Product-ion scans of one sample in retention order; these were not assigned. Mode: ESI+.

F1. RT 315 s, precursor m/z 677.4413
677.447=100,599.462=9,538.515=10,535.313=10,517.459=9,514.118=16,499.342=9,400.114=10,366.138=10,365.144=25,363.696=13,358.046=10,299.143=20,284.938=9,217.183=11,178.953=9,175.138=11,159.969=9

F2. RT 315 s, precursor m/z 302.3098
302.309=100,293.136=7,291.204=6,284.298=15,263.766=7,257.129=6,251.199=4,193.160=6,173.030=7,173.001=4,172.950=5,161.011=6,157.088=5,153.998=4,152.988=5,136.923=5,106.084=6,82.948=5

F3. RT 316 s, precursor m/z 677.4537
677.449=100,675.533=11,663.359=14,662.190=9,579.285=11,540.016=9,527.690=14,475.306=9,434.146=11,387.217=12,365.141=13,337.107=21,235.296=10,209.133=11,207.019=9,193.073=9,161.132=9,115.074=13

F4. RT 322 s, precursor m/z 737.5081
737.512=100,710.712=6,654.345=7,628.667=7,602.015=6,562.261=6,530.970=6,459.038=7,457.216=7,446.194=8,439.161=7,436.133=6,316.989=6,313.150=6,272.904=6,171.998=6,141.141=5,113.964=6

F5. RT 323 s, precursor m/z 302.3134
300.276=22,292.905=15,282.284=100,279.902=22,272.093=15,266.136=15,252.274=14,228.099=14,198.981=14,198.145=15,171.023=19,145.100=18,128.160=17,116.004=18,112.125=23,109.051=17,88.070=15,85.067=17

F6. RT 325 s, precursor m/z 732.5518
732.555=100,726.687=7,717.471=6,715.524=7,709.136=6,667.906=6,591.865=6,499.698=6,439.199=7,428.301=6,422.241=6,350.275=5,349.234=6,275.114=8,233.198=8,197.028=6,175.136=25,131.075=6

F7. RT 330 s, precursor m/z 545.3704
545.369=100,543.328=8,535.752=8,507.517=8,495.022=9,478.991=8,461.275=10,411.143=7,352.887=11,337.109=12,295.185=12,289.085=7,270.995=8,256.069=7,231.216=8,162.114=34,153.130=9,150.091=8

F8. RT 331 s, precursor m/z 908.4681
908.462=100,906.784=9,891.462=8,801.804=8,566.354=9,547.326=16,546.317=13,518.323=45,517.325=13,516.315=83,438.298=8,433.999=7,367.007=7,350.148=9,250.041=7,221.051=7,220.034=19,170.089=8

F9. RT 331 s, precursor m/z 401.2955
401.293=100,399.312=15,399.253=7,391.024=7,383.337=5,382.294=7,352.225=7,293.113=5,263.973=5,258.112=5,201.092=5,187.114=5,171.012=5,163.153=6,133.064=15,127.042=5,126.095=6,86.100=5

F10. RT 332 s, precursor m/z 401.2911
401.292=100,399.314=19,399.265=4,388.105=4,378.011=4,373.373=5,337.242=4,315.053=4,311.196=6,300.164=5,295.060=4,273.228=5,269.225=5,248.095=6,239.241=5,156.037=6,133.064=20,85.030=5

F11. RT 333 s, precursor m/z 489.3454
489.341=100,487.295=8,486.258=10,452.046=8,446.524=8,442.201=7,431.217=12,413.496=8,413.271=7,383.020=7,357.248=10,334.085=12,304.055=8,301.144=8,259.110=8,162.108=7,155.004=11,133.078=8

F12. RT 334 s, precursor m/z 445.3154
445.318=100,428.144=35,425.653=9,411.130=9,410.117=9,359.028=15,352.954=8,345.004=15,343.139=8,341.192=9,324.297=8,321.076=8,320.865=10,274.982=8,257.232=9,200.009=9,136.078=12,121.095=8

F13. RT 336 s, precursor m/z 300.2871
300.290=11,284.296=14,283.287=20,282.281=100,266.287=6,264.264=4,252.272=9,250.133=4,242.290=5,228.974=4,209.126=4,200.155=5,193.023=4,135.122=4,111.081=4,96.082=4,83.083=6,80.035=6

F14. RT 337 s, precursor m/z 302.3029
300.296=12,284.298=20,284.194=4,283.290=24,282.282=100,279.810=4,265.273=5,264.258=3,254.285=6,253.268=3,252.274=8,250.128=5,248.070=5,241.286=3,209.970=3,195.055=4,135.121=4,86.061=4

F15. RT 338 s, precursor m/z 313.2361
313.240=87,311.193=9,295.234=8,293.223=11,291.129=8,288.186=7,279.248=9,271.169=7,255.066=6,233.086=5,224.107=6,199.239=10,168.035=9,167.109=6,149.061=100,109.054=7,105.033=15,93.069=7

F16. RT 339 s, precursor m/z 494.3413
476.335=16,462.203=11,407.268=14,403.032=11,368.348=11,347.178=13,342.217=19,337.242=17,314.278=23,313.277=33,312.198=10,266.267=14,258.112=12,240.113=12,239.245=11,184.074=100,125.003=19,104.109=35

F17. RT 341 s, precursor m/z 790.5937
790.596=100,773.567=26,636.947=18,528.085=20,524.305=18,498.133=16,490.086=15,465.947=21,398.958=17,309.249=18,291.217=26,279.063=15,186.079=15,184.071=36,179.955=16,175.134=47,168.038=18,117.094=29

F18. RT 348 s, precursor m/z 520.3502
520.344=100,503.341=3,460.159=4,349.651=3,341.086=4,339.289=4,338.279=4,337.277=7,285.040=3,265.251=3,258.186=3,185.078=4,184.077=92,173.022=3,159.026=3,125.001=8,105.111=4,104.108=23

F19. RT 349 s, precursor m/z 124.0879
124.089=100,122.033=4,102.971=3

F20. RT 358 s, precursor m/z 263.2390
263.240=100,246.230=7,245.227=35,189.163=6,177.163=8,175.149=8,165.163=6,161.139=8,151.144=5,149.136=9,135.116=8,133.102=14,123.117=9,119.087=9,109.101=10,95.086=16,83.087=6,81.073=5

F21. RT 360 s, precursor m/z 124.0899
124.088=100,97.077=5

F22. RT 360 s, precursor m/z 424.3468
424.344=100,407.092=8,353.026=9,346.732=8,343.230=8,319.949=8,298.971=8,264.273=8,255.068=12,184.076=8,179.140=8,150.032=11,145.041=10,142.026=9,119.087=7,109.102=7,83.086=8,80.948=7

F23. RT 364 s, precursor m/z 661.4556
661.451=100,650.844=7,630.247=6,620.422=9,518.336=6,513.271=6,511.212=6,459.254=9,403.000=6,313.268=5,313.165=6,299.138=6,229.160=9,222.922=5,184.074=9,119.090=7,104.101=5,89.043=5

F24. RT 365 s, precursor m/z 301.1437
301.146=100,299.205=5,287.111=5,283.107=8,281.246=5,267.097=7,264.193=7,258.099=6,258.039=7,245.084=6,232.050=7,212.916=6,199.072=8,196.068=7,192.100=6,151.071=8,127.074=8,113.059=13

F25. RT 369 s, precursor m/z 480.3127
480.314=50,478.279=7,463.300=7,462.289=12,439.157=5,421.312=6,419.258=11,341.296=6,340.295=13,339.295=100,339.243=6,328.176=6,308.299=28,265.255=9,227.204=7,216.063=15,140.072=9,107.083=6

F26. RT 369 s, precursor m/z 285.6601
284.129=57,277.112=59,247.000=76,244.146=49,222.068=49,214.087=63,198.971=65,184.089=55,180.955=100,167.047=63,159.010=63,154.940=53,149.022=76,139.008=47,133.101=53,105.069=61,104.107=53,86.080=67

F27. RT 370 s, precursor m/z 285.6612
241.148=40,239.233=41,226.105=40,216.980=32,199.935=38,198.971=60,184.080=100,177.164=30,162.955=70,139.109=49,137.002=26,131.000=29,124.088=32,118.921=27,118.082=58,116.965=32,104.107=71,99.078=25

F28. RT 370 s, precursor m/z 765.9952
763.988=34,763.492=55,762.986=56,762.881=13,590.314=11,519.335=38,518.323=100,515.324=14,475.184=17,461.267=11,460.265=14,459.256=66,313.275=13,299.135=11,239.125=16,184.070=16,104.107=65,104.086=11

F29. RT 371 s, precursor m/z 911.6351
911.636=100,909.446=5,907.688=9,793.012=7,773.430=6,764.513=10,762.453=6,572.221=6,519.669=5,519.347=9,518.313=14,509.380=5,496.348=13,475.779=5,286.993=5,211.105=5,184.074=8,104.108=17

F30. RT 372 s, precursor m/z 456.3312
454.299=52,437.281=12,436.288=43,314.276=26,313.279=100,292.310=8,292.213=8,286.250=7,229.115=11,216.069=8,209.039=7,207.112=8,179.009=7,173.017=8,172.955=9,140.069=26,117.086=7,109.105=15

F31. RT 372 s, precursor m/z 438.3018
438.305=100,422.694=4,422.339=5,420.299=5,371.312=4,365.253=4,285.304=5,284.302=8,267.291=15,266.287=42,210.964=4,198.989=4,198.058=6,188.916=4,175.117=6,158.091=4,91.056=4,82.871=4

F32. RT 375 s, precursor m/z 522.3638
522.361=93,520.331=19,519.331=44,461.263=4,461.238=3,460.256=20,340.303=6,339.296=3,315.279=5,258.114=6,185.077=12,184.075=100,146.982=5,105.111=6,104.108=30,86.099=4

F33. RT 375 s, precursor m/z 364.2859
362.191=60,327.256=75,322.205=65,255.136=60,235.081=57,233.055=65,218.047=85,192.918=100,151.094=40,80.942=60

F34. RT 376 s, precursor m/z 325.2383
325.241=100,310.307=8,295.075=12,294.295=8,264.275=19,255.112=6,254.278=8,252.273=9,249.268=9,223.104=8,223.053=7,184.988=6,176.087=9,165.169=11,145.074=7,139.150=9,122.071=6,113.027=7

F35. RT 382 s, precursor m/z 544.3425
544.343=100,541.836=3,541.345=4,534.805=2,487.280=3,486.271=13,485.269=44,383.206=2,339.290=6,337.222=3,313.976=2,240.030=2,184.072=5,146.984=4,140.069=2,122.029=2,104.107=29,86.099=5

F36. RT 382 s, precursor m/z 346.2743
346.278=100,344.111=12,339.215=9,335.005=8,325.089=8,315.140=19,284.291=8,284.005=10,275.176=9,262.164=5,229.200=5,225.114=9,184.075=6,175.118=7,167.080=7,135.066=7,133.089=7,124.991=7

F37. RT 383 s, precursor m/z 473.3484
473.349=100,470.327=10,465.884=8,359.244=6,344.321=8,299.137=8,261.079=7,253.785=6,251.046=8,233.050=7,221.145=6,203.014=7,194.990=8,190.969=8,175.143=12,170.032=8,131.090=8,117.093=7

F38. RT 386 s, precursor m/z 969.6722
969.673=100,967.698=9,921.515=9,828.343=9,803.120=8,794.430=11,701.174=7,613.193=8,522.357=7,491.164=8,471.156=8,327.233=7,313.286=9,237.120=7,184.077=12,177.023=9,156.086=9,99.988=7

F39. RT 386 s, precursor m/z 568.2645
568.269=100,566.046=5,524.259=4,522.349=4,522.024=6,508.278=5,493.300=5,459.216=5,346.167=4,341.016=4,324.079=4,313.283=9,288.936=5,270.140=4,251.197=6,245.131=5,207.070=4,83.088=4

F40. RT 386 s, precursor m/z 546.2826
544.343=100,544.268=6,500.705=4,487.278=4,486.273=15,485.269=35,441.251=6,340.293=4,339.292=8,337.110=6,247.092=7,231.066=5,184.074=11,163.946=4,162.111=9,153.130=5,146.983=12,104.110=19

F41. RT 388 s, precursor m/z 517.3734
517.381=65,515.257=4,514.263=4,507.729=5,459.252=18,458.509=5,442.336=5,435.512=5,332.206=5,313.269=6,184.074=100,182.790=5,146.984=7,125.005=8,122.027=5,104.108=24,86.098=11,80.026=4

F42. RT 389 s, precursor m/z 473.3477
473.353=100,459.263=8,438.302=7,434.227=8,433.238=11,426.336=9,400.410=9,389.051=7,383.140=8,300.147=7,265.201=8,265.027=8,250.159=9,185.116=9,161.097=10,151.092=9,132.015=10,95.086=10

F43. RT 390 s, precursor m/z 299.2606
299.264=100,297.244=19,283.286=15,282.295=13,263.236=14,253.258=14,235.243=20,208.138=11,179.177=12,172.955=11,165.164=11,156.119=16,141.127=17,135.121=10,123.122=22,111.047=9,97.104=14,97.067=12

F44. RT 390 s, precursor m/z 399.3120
399.316=100,397.333=5,377.008=5,348.250=5,334.214=5,327.152=6,321.214=5,311.285=4,311.205=5,288.221=5,256.131=4,252.916=6,185.134=4,161.135=5,137.128=5,130.997=5,86.034=10,85.029=20

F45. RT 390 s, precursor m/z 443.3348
357.669=16,356.203=16,336.134=17,332.659=14,312.915=12,290.167=12,268.289=13,182.086=100,182.052=12,177.170=12,165.057=12,164.933=11,149.069=11,136.075=37,119.087=13,119.054=12,104.011=11,85.028=13

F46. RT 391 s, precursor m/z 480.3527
480.346=100,465.387=10,424.230=6,341.300=11,339.291=12,337.118=5,308.295=5,283.175=7,240.099=7,185.081=9,184.075=31,182.032=5,181.030=11,166.064=13,137.137=5,125.004=11,123.117=5,104.110=39

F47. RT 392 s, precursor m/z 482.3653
482.368=59,480.350=100,480.266=3,465.378=4,462.294=3,342.307=5,341.305=11,339.290=10,337.112=4,185.078=3,184.074=17,181.024=4,137.107=4,133.086=4,125.001=4,104.109=28,86.098=7

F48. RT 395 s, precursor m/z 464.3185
464.318=100,462.290=9,461.260=7,448.318=8,447.323=8,446.299=8,424.294=13,327.291=10,311.322=7,310.317=19,293.311=8,292.305=65,198.057=10,177.112=6,173.024=8,122.031=8,115.092=7,89.064=6

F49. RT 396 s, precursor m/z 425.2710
380.315=55,352.037=57,313.374=55,265.267=59,247.247=48,240.169=46,237.057=48,235.132=48,232.216=46,180.975=45,163.154=45,163.076=59,161.019=46,136.086=54,129.096=50,123.117=55,117.098=46,85.029=100

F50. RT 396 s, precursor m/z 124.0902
124.089=100,84.053=4

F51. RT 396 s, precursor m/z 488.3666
488.374=100,486.305=61,485.388=14,485.323=10,454.222=9,443.256=24,425.250=12,345.239=10,334.303=10,314.135=11,313.277=10,220.036=10,179.023=15,176.994=10,167.131=12,153.087=8,137.132=10,109.103=12

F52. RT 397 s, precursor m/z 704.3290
702.540=35,685.314=10,646.961=10,566.562=23,407.116=26,406.123=21,405.112=100,315.084=17,300.204=13,299.053=12,298.054=27,272.206=13,256.049=27,233.058=12,185.076=9,184.072=58,133.084=16,120.080=34

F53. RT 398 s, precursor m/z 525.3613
525.356=94,523.361=45,522.362=100,509.402=9,421.273=15,414.171=7,341.305=11,332.020=7,244.160=11,186.131=11,185.069=7,184.075=97,133.086=7,117.091=22,104.108=42,100.083=8,89.062=6,86.099=16

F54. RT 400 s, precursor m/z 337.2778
337.278=100,264.245=1,263.245=3,163.153=2,149.132=2,147.119=1,139.113=1,135.117=2,133.106=3,123.118=4,119.085=3,109.103=3,95.087=9,93.070=2,91.056=2,83.087=4,81.071=11,79.055=1

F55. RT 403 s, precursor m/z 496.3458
496.345=100,393.245=6,377.266=5,370.420=3,353.304=6,313.278=8,313.241=5,269.193=4,229.060=5,222.011=3,191.831=4,185.079=4,184.077=83,155.010=4,142.946=3,140.069=8,104.108=29,104.079=5

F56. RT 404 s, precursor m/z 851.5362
851.539=100,849.611=7,848.602=10,847.593=13,818.169=7,805.538=8,543.315=10,541.231=7,507.021=8,402.253=7,378.280=19,378.217=6,377.269=15,299.142=9,225.076=8,204.097=10,142.942=10,87.045=10

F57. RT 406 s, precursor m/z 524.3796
522.366=18,421.283=4,341.313=7,339.293=3,244.175=3,185.079=5,184.075=100,166.063=4,104.109=8,86.097=5

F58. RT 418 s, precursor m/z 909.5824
909.586=100,906.639=7,905.641=13,905.443=6,864.602=13,863.570=9,838.224=6,578.340=6,560.216=8,488.790=6,437.235=8,362.853=5,317.050=8,243.932=6,215.140=6,168.031=7,145.043=6,87.045=8

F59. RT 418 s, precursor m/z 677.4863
677.490=100,578.297=9,546.331=8,541.263=8,538.524=33,537.542=14,536.541=17,532.389=8,518.344=9,365.147=10,338.114=8,337.105=15,309.950=9,309.078=9,299.210=10,188.120=11,184.082=19,142.022=10

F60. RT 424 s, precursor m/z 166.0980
166.099=100,149.085=4,125.082=7,124.089=82,109.042=4,107.013=4,84.964=5,83.058=6

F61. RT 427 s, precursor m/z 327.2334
327.235=100,325.274=9,325.250=8,282.147=9,281.258=7,269.095=9,268.125=13,264.143=10,261.190=7,245.234=10,239.146=8,181.163=7,171.094=9,165.167=9,163.149=9,120.092=7,101.060=7,83.082=8

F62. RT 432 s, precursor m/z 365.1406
365.141=100,357.331=5,355.212=9,337.201=5,285.279=6,250.157=7,249.065=5,247.169=5,244.101=5,226.957=9,185.134=5,153.019=7,151.101=7

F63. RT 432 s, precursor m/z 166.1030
166.100=100,162.014=6,125.074=7,124.089=67,120.083=5,107.068=8,84.962=5

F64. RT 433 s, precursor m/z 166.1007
166.100=100,151.012=6,150.070=4,125.082=13,124.088=83,124.065=4,120.083=6,84.959=4,84.043=10

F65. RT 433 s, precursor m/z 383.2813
383.284=100,381.138=13,366.312=7,365.307=8,309.136=9,299.143=9,292.277=14,284.074=7,230.207=8,211.068=9,197.924=6,183.071=6,176.080=8,149.124=8,122.028=8,88.046=7,81.068=9,80.949=7

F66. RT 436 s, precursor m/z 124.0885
124.089=100,107.061=1,83.060=2

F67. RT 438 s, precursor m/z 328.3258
328.327=100,310.312=8,298.676=5,293.119=3,285.179=3,282.285=4,273.257=4,269.181=4,239.142=4,225.885=3,197.111=3,165.110=4,152.004=3,149.063=4,137.135=4,130.052=5,111.118=5,83.089=6

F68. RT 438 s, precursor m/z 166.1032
166.099=75,151.143=6,150.045=5,148.091=12,126.054=8,125.091=4,124.090=100,124.067=5,123.873=4,122.060=3,120.081=3,109.032=5,107.061=5,82.027=5,81.043=7,80.949=5

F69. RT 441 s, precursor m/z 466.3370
466.334=100,464.319=11,464.287=8,448.319=12,423.292=11,421.356=8,330.196=8,312.327=22,307.296=9,296.335=12,295.322=18,294.318=54,206.104=13,205.108=8,188.080=10,174.132=8,159.095=13,155.011=27

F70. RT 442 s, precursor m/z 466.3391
466.335=100,464.395=7,464.315=14,448.330=8,423.175=5,392.315=6,325.290=6,313.282=9,312.334=19,294.319=43,292.303=10,267.141=8,240.129=7,205.105=7,198.063=5,155.011=6,98.991=5,89.062=8

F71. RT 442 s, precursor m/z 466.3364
466.336=100,464.307=12,392.292=6,389.177=6,367.171=7,313.329=11,312.331=17,295.322=19,294.320=39,267.142=7,260.086=5,205.098=11,198.055=7,188.071=14,188.031=5,155.013=6,142.026=8,111.115=6

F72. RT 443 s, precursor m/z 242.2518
224.239=70,222.119=100,159.120=93,142.170=70,112.052=57,97.105=57

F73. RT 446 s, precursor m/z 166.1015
166.100=100,125.089=14,124.089=80,124.055=4,120.995=8,82.064=5,80.950=4

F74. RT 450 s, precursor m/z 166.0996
166.101=89,148.091=11,140.037=8,125.092=15,125.075=11,124.088=100,124.043=4,123.878=3,107.058=4,102.972=4,84.048=12

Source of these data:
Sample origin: Homo sapiens
Instrument: impact
Sample: method: C18 reverse phase, ESI positive, Maxis Impact HD; time: day 0; clinical group: healthy; extract: ethanol-water (9:1); material: feces
Data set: Malawi Legume Study
